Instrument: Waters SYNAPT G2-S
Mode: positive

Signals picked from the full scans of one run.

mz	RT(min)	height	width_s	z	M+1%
801.248	0.23	3.8e2	8	-	-
760.215	0.26	7.4e2	20	1	47
686.204	0.43	4.4e2	10	-	-
362.368	0.51	9.4e2	16	-	-
799.247	0.53	5.0e2	32	-	-
759.220	0.57	1.3e3	5	-	-
693.178	0.57	3.8e2	13	1	50
273.064	0.59	1.7e3	7	-	-
293.138	0.59	1.5e3	3	-	-
235.169	0.59	1.2e3	4	-	-
832.237	0.59	7.8e2	11	-	-
333.205	0.59	6.4e2	10	-	-
417.264	0.59	6.4e2	5	-	-
234.094	0.61	1.9e3	3	-	-
214.122	0.61	1.4e3	3	-	-
363.215	0.61	1.4e3	5	-	-
570.455	0.61	1.1e3	8	-	-
137.023	0.61	8.3e2	6	-	-
614.480	0.61	8.2e2	6	-	-
307.153	0.61	7.5e2	7	-	-
345.207	0.61	6.4e2	7	-	-
200.108	0.61	5.8e2	5	-	-
212.164	0.63	2.0e3	7	-	-
133.065	0.63	2.0e3	5	-	-
178.123	0.63	1.7e3	5	-	-
644.490	0.63	1.5e3	7	-	-
107.049	0.63	1.2e3	12	-	-
241.133	0.63	1.2e3	4	-	-
556.441	0.63	1.1e3	6	-	-
146.096	0.63	8.6e2	6	-	-
197.059	0.63	8.3e2	8	-	-
600.469	0.63	7.8e2	6	-	-
127.112	0.63	7.5e2	6	-	-
212.108	0.63	6.1e2	4	-	-
131.049	0.63	5.8e2	8	-	-
217.016	0.63	5.0e2	4	-	-
221.116	0.63	4.6e2	6	-	-
148.076	0.64	2.1e3	5	-	-
165.055	0.64	1.8e3	5	-	-
294.242	0.64	1.6e3	6	-	-
287.054	0.64	1.5e3	6	-	-
204.102	0.64	1.4e3	4	-	-
293.041	0.64	1.4e3	8	-	-
298.273	0.64	1.2e3	4	-	-
245.011	0.64	9.9e2	3	-	-
215.071	0.64	9.3e2	7	-	-
333.169	0.64	8.5e2	5	-	-
206.154	0.64	7.6e2	4	-	-
220.133	0.64	6.9e2	5	-	-
103.055	0.64	6.4e2	6	-	-
179.070	0.64	4.3e2	6	-	-
226.180	0.64	4.2e2	7	-	-
111.081	0.64	4.0e2	6	-	-
193.133	0.66	1.9e3	4	-	-
261.006	0.66	1.7e3	6	-	-
302.917	0.66	1.3e3	5	-	-
181.050	0.66	1.3e3	5	-	-
267.158	0.66	1.3e3	8	-	-
361.200	0.66	1.0e3	8	-	-
292.227	0.66	9.6e2	5	-	-
183.102	0.66	8.1e2	4	-	-
260.130	0.66	7.3e2	6	-	-
158.060	0.66	6.9e2	5	-	-
365.195	0.66	6.4e2	4	-	-
279.122	0.66	4.4e2	7	-	-
261.146	0.66	3.9e2	7	-	-
222.112	0.68	7.2e2	4	-	-
193.049	0.68	7.0e2	7	-	-
381.027	0.69	1.8e3	4	-	-
196.133	0.69	1.7e3	12	-	-
214.143	0.69	1.6e3	6	-	-
138.092	0.69	1.4e3	8	-	-
165.102	0.69	1.3e3	8	-	-
347.185	0.69	1.1e3	6	-	-
329.175	0.69	1.1e3	8	-	-
610.183	0.69	1.1e3	4	-	-
219.102	0.69	5.0e2	10	-	-
335.184	0.69	4.5e2	8	-	-
136.076	0.71	1.4e3	29	-	-
249.185	0.71	1.2e3	3	-	-
121.029	0.71	1.1e3	4	-	-
201.162	0.73	2.0e3	5	-	-
157.100	0.73	1.9e3	5	-	-
166.086	0.73	1.7e3	15	-	-
206.082	0.73	1.7e3	7	-	-
180.102	0.73	1.7e3	10	-	-
139.087	0.73	1.7e3	27	-	-
195.113	0.73	1.7e3	11	-	-
163.040	0.73	1.4e3	5	-	-
163.087	0.73	1.3e3	31	-	-
249.149	0.73	1.1e3	8	-	-
275.126	0.73	9.9e2	16	-	-
181.133	0.73	9.6e2	8	-	-
243.112	0.73	8.6e2	8	-	-
179.117	0.73	8.6e2	8	-	-
193.097	0.73	8.0e2	15	-	-
220.096	0.73	7.8e2	7	-	-
191.070	0.73	6.3e2	19	-	-
249.147	0.75	2.1e3	12	-	-
261.149	0.75	2.1e3	5	-	-
223.169	0.75	2.0e3	4	-	-
241.157	0.75	2.0e3	5	-	-
125.096	0.75	2.0e3	6	-	-
193.122	0.75	2.0e3	5	-	-
201.128	0.75	2.0e3	4	-	-
195.138	0.75	2.0e3	8	-	-
207.114	0.75	2.0e3	5	-	-
139.075	0.75	2.0e3	6	-	-
123.081	0.75	2.0e3	11	-	-
245.155	0.75	1.9e3	7	-	-
128.063	0.75	1.9e3	4	-	-
185.131	0.75	1.9e3	6	-	-
132.081	0.75	1.9e3	5	-	-
238.107	0.75	1.9e3	7	-	-
315.230	0.75	1.9e3	5	-	-
120.081	0.75	1.9e3	5	-	-
265.179	0.75	1.9e3	8	-	-
147.081	0.75	1.9e3	6	-	-
160.076	0.75	1.9e3	11	-	-
274.109	0.75	1.9e3	3	-	-
239.149	0.75	1.8e3	7	-	-
125.060	0.75	1.8e3	6	-	-
189.091	0.75	1.8e3	7	-	-
206.118	0.75	1.8e3	7	-	-
114.066	0.75	1.8e3	7	-	-
199.147	0.75	1.8e3	4	-	-
203.143	0.75	1.8e3	4	-	-
177.091	0.75	1.7e3	5	-	-
208.134	0.75	1.7e3	7	-	-
141.070	0.75	1.7e3	8	-	-
194.082	0.75	1.7e3	7	-	-
126.055	0.75	1.7e3	5	-	-
129.070	0.75	1.7e3	5	-	-
171.116	0.75	1.7e3	6	-	-
204.102	0.75	1.7e3	6	-	-
236.128	0.75	1.7e3	8	-	-
263.127	0.75	1.6e3	6	-	-
115.055	0.75	1.6e3	4	-	-
117.070	0.75	1.6e3	5	-	-
155.106	0.75	1.6e3	4	-	-
282.134	0.75	1.6e3	7	-	-
210.112	0.75	1.6e3	8	-	-
162.092	0.75	1.6e3	6	-	-
149.071	0.75	1.6e3	5	-	-
187.112	0.75	1.6e3	3	-	-
273.184	0.75	1.6e3	4	-	-
147.044	0.75	1.5e3	5	-	-
194.117	0.75	1.5e3	10	-	-
393.190	0.75	1.5e3	6	-	-
317.174	0.75	1.4e3	10	-	-
250.109	0.75	1.4e3	8	-	-
289.181	0.75	1.4e3	5	-	-
189.164	0.75	1.4e3	5	-	-
221.081	0.75	1.4e3	5	-	-
224.092	0.75	1.4e3	9	-	-
138.056	0.75	1.3e3	8	-	-
213.160	0.75	1.3e3	7	-	-
203.105	0.75	1.3e3	7	-	-
163.148	0.75	1.3e3	7	-	-
233.117	0.75	1.3e3	10	-	-
222.149	0.75	1.2e3	5	-	-
237.184	0.75	1.2e3	9	-	-
109.065	0.75	1.1e3	10	-	-
259.133	0.75	1.1e3	11	-	-
194.155	0.75	1.1e3	7	-	-
291.122	0.75	1.0e3	14	-	-
231.112	0.75	1.0e3	11	-	-
195.102	0.76	2.0e3	6	-	-
412.194	0.76	1.9e3	4	-	-
225.123	0.76	1.8e3	13	-	-
139.112	0.76	1.7e3	10	-	-
167.071	0.76	1.7e3	8	-	-
251.128	0.76	1.6e3	9	-	-
193.086	0.76	1.5e3	11	-	-
218.118	0.76	1.3e3	12	-	-
329.155	0.76	1.2e3	8	-	-
210.149	0.76	1.2e3	9	-	-
243.138	0.76	1.1e3	15	-	-
253.142	0.76	1.0e3	18	-	-
224.164	0.76	8.4e2	9	-	-
240.103	0.76	6.5e2	14	-	-
236.092	0.78	2.1e3	10	-	-
211.108	0.78	2.1e3	9	-	-
251.091	0.78	2.0e3	4	-	-
137.107	0.78	1.9e3	13	-	-
250.093	0.78	1.7e3	6	-	-
223.108	0.78	1.6e3	11	-	-
254.102	0.78	1.4e3	10	-	-
288.180	0.78	1.3e3	5	-	-
112.076	0.78	1.1e3	16	-	-
169.098	0.78	1.0e3	30	-	-
206.154	0.78	9.3e2	12	-	-
277.142	0.78	8.6e2	17	-	-
153.102	0.78	8.5e2	29	-	-
285.133	0.78	7.8e2	8	-	-
306.131	0.78	7.2e2	12	-	-
167.118	0.78	7.2e2	26	-	-
124.025	0.78	6.5e2	10	-	-
251.139	0.80	1.6e3	7	-	-
167.107	0.80	1.6e3	14	-	-
